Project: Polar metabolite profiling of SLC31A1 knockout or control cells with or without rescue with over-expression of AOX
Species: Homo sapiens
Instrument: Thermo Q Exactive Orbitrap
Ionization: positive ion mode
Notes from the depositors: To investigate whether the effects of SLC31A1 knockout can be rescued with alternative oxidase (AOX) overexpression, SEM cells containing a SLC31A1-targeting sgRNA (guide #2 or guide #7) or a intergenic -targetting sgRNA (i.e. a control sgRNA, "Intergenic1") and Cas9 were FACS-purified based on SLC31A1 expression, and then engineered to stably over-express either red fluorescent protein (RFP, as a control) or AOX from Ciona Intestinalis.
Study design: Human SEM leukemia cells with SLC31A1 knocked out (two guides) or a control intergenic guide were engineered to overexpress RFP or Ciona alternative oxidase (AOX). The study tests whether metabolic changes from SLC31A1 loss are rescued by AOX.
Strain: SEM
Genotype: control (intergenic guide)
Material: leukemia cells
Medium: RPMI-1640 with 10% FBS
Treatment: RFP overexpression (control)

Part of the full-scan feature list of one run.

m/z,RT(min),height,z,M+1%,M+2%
476.114,10.51,4.6e4,-,-,-
449.103,10.51,4.2e4,-,-,-
387.102,10.51,4.0e4,-,-,-
429.061,10.51,3.9e4,-,-,-
367.097,10.54,1.7e5,-,-,-
370.133,10.54,1.7e5,-,-,-
431.078,10.54,1.7e5,-,-,-
442.118,10.54,1.6e5,-,-,-
424.108,10.54,1.4e5,-,-,-
415.084,10.54,1.1e5,-,-,-
363.032,10.54,7.0e4,-,-,-
540.156,10.54,6.2e4,-,-,-
274.103,10.54,5.8e4,-,-,-
232.043,10.54,3.9e4,-,-,-
262.139,10.54,3.6e4,-,-,-
545.112,10.54,3.2e4,-,-,-
227.055,10.56,2.5e5,-,-,-
289.054,10.56,2.0e5,-,-,-
318.092,10.56,1.9e5,-,-,-
274.056,10.56,1.7e5,-,-,-
301.053,10.56,1.6e5,-,-,-
200.056,10.56,1.2e5,-,-,-
361.075,10.56,9.9e4,-,-,-
388.029,10.56,7.7e4,-,-,-
196.060,10.56,5.6e4,-,-,-
388.086,10.56,5.5e4,-,-,-
386.091,10.56,5.1e4,-,-,-
360.092,10.56,4.7e4,-,-,-
405.064,10.56,4.0e4,-,-,-
420.112,10.56,4.0e4,-,-,-
128.071,10.56,3.7e4,-,-,-
346.055,10.56,3.6e4,-,-,-
261.072,10.59,2.9e5,-,-,-
271.044,10.59,1.2e5,-,-,-
139.039,10.59,6.2e4,-,-,-
323.060,10.59,5.0e4,-,-,-
496.110,10.59,4.8e4,-,-,-
404.059,10.59,4.5e4,-,-,-
329.048,10.59,4.3e4,-,-,-
362.070,10.59,3.7e4,-,-,-
320.097,10.59,3.4e4,-,-,-
150.055,10.59,3.1e4,-,-,-
426.123,10.61,2.5e5,1,17,-
252.993,10.61,1.4e5,-,-,-
373.075,10.61,1.2e5,-,-,-
286.055,10.61,8.0e4,-,-,-
168.011,10.61,7.2e4,-,-,-
211.024,10.61,6.4e4,-,-,-
327.070,10.61,5.7e4,-,-,-
151.039,10.61,4.4e4,-,-,-
438.122,10.61,3.9e4,-,-,-
171.005,10.61,3.9e4,-,-,-
312.071,10.61,3.9e4,-,-,-
189.039,10.61,3.9e4,-,-,-
159.029,10.61,2.9e4,-,-,-
219.050,10.64,3.4e5,-,-,-
411.112,10.64,3.2e5,1,10,-
261.060,10.64,2.6e5,-,-,-
305.049,10.64,2.3e5,-,-,-
447.018,10.64,2.0e5,-,-,-
312.092,10.64,1.8e5,-,-,-
167.034,10.64,1.6e5,-,-,-
213.039,10.64,1.4e5,-,-,-
245.065,10.64,1.2e5,-,-,-
265.055,10.64,1.2e5,-,-,-
368.081,10.64,1.1e5,-,-,-
282.082,10.64,1.1e5,-,-,-
182.045,10.64,9.8e4,-,-,-
334.076,10.64,9.7e4,-,-,-
246.985,10.64,9.7e4,-,-,-
476.033,10.64,9.3e4,-,-,-
225.039,10.64,8.6e4,-,-,-
287.039,10.64,8.0e4,-,-,-
208.045,10.64,7.5e4,-,-,-
377.070,10.64,7.4e4,-,-,-
173.044,10.64,7.1e4,-,-,-
137.023,10.64,5.6e4,-,-,-
305.069,10.64,5.4e4,-,-,-
396.092,10.64,5.3e4,-,-,-
229.034,10.64,5.0e4,-,-,-
480.133,10.64,5.0e4,-,-,-
295.084,10.64,4.8e4,-,-,-
446.021,10.64,4.7e4,-,-,-
209.045,10.64,4.7e4,-,-,-
469.000,10.64,4.1e4,-,-,-
297.021,10.64,4.1e4,-,-,-
351.009,10.64,4.0e4,-,-,-
153.018,10.64,3.7e4,-,-,-
268.967,10.64,3.3e4,-,-,-
538.141,10.64,3.2e4,-,-,-
338.071,10.66,2.9e5,-,-,-
350.071,10.66,2.5e5,1,13,-
319.063,10.66,2.4e5,-,-,-
276.071,10.66,2.1e5,-,-,-
263.076,10.66,1.8e5,-,-,-
258.061,10.66,1.6e5,-,-,-
277.055,10.66,1.5e5,-,-,-
201.040,10.66,1.4e5,-,-,-
441.065,10.66,1.4e5,-,-,-
128.034,10.66,1.3e5,-,-,-
458.022,10.66,1.2e5,-,-,-
310.076,10.66,1.1e5,-,-,-
403.084,10.66,1.1e5,-,-,-
383.117,10.66,9.8e4,-,-,-
185.044,10.66,8.0e4,-,-,-
214.091,10.66,7.5e4,-,-,-
205.082,10.66,6.9e4,-,-,-
303.070,10.66,6.7e4,-,-,-
241.067,10.66,6.2e4,-,-,-
175.071,10.66,6.1e4,-,-,-
486.125,10.66,6.0e4,-,-,-
171.029,10.66,5.9e4,-,-,-
355.065,10.66,5.7e4,-,-,-
247.045,10.66,5.6e4,-,-,-
426.068,10.66,5.3e4,-,-,-
259.056,10.66,5.3e4,-,-,-
384.112,10.66,5.0e4,-,-,-
241.034,10.66,5.0e4,-,-,-
313.052,10.66,4.6e4,-,-,-
125.023,10.66,4.6e4,-,-,-
146.045,10.66,4.5e4,-,-,-
257.029,10.66,4.3e4,-,-,-
389.081,10.66,3.7e4,-,-,-
376.096,10.66,3.6e4,-,-,-
203.055,10.66,3.5e4,-,-,-
162.055,10.66,3.4e4,-,-,-
273.037,10.69,1.7e5,-,-,-
279.071,10.69,1.6e5,-,-,-
448.119,10.69,1.1e5,-,-,-
331.076,10.69,1.0e5,-,-,-
345.080,10.69,9.3e4,-,-,-
300.092,10.69,7.7e4,-,-,-
164.128,10.69,4.5e4,-,-,-
229.199,10.69,4.3e4,-,-,-
346.075,10.69,3.7e4,-,-,-
153.066,10.69,3.4e4,-,-,-
363.091,10.71,2.4e5,-,-,-
349.087,10.71,1.0e5,-,-,-
358.133,10.71,6.4e4,-,-,-
464.101,10.71,6.1e4,-,-,-
215.066,10.71,4.8e4,-,-,-
141.018,10.74,3.1e5,-,-,-
295.065,10.74,3.0e5,-,-,-
589.043,10.74,2.2e5,1,19,-
303.082,10.74,1.7e5,-,-,-
213.099,10.74,1.2e5,-,-,-
231.050,10.74,1.1e5,-,-,-
567.060,10.74,1.0e5,-,-,-
313.066,10.74,1.0e5,-,-,-
387.064,10.74,9.9e4,-,-,-
387.033,10.74,7.0e4,-,-,-
351.031,10.74,4.7e4,-,-,-
398.071,10.74,4.7e4,-,-,-
95.060,10.74,3.4e4,-,-,-
407.081,10.76,1.2e5,-,-,-
155.034,10.76,1.1e5,-,-,-
447.075,10.76,1.1e5,-,-,-
381.102,10.76,8.4e4,-,-,-
348.091,10.76,7.6e4,-,-,-
180.050,10.76,7.0e4,-,-,-
391.043,10.76,6.9e4,-,-,-
190.035,10.76,6.7e4,-,-,-
746.095,10.76,5.4e4,-,-,-
458.130,10.76,5.0e4,-,-,-
286.076,10.76,4.7e4,-,-,-
506.112,10.76,3.7e4,-,-,-
208.061,10.76,3.5e4,-,-,-
163.072,10.76,3.2e4,-,-,-
110.060,10.76,3.1e4,-,-,-
570.996,10.81,1.6e5,1,26,-
523.129,10.81,8.8e4,-,-,-
737.991,10.81,8.8e4,-,-,-
316.065,10.81,5.1e4,-,-,-
143.082,10.81,3.8e4,-,-,-
227.066,10.81,3.8e4,-,-,-
114.055,10.81,3.2e4,-,-,-
97.028,10.84,2.5e5,-,-,-
381.082,10.84,1.9e5,-,-,-
809.006,10.84,1.7e5,-,-,-
529.971,10.84,1.5e5,1,25,-
97.027,10.84,1.2e5,-,-,-
480.098,10.84,1.1e5,-,-,-
383.081,10.84,1.0e5,-,-,-
634.997,10.84,9.6e4,-,-,-
448.972,10.84,8.0e4,-,-,-
830.990,10.84,7.5e4,-,-,-
826.034,10.84,6.9e4,-,-,-
442.964,10.84,6.6e4,-,-,-
399.103,10.84,6.4e4,-,-,-
311.108,10.84,4.6e4,-,-,-
292.982,10.84,4.4e4,-,-,-
113.035,10.84,3.6e4,-,-,-
172.116,10.84,3.5e4,-,-,-
463.071,10.86,2.7e5,1,18,-
468.004,10.86,2.0e5,1,22,-
335.072,10.86,1.1e5,-,-,-
464.975,10.86,5.4e4,-,-,-
280.066,10.89,1.8e5,-,-,-
292.066,10.89,6.9e4,-,-,-
321.081,10.89,5.0e4,-,-,-
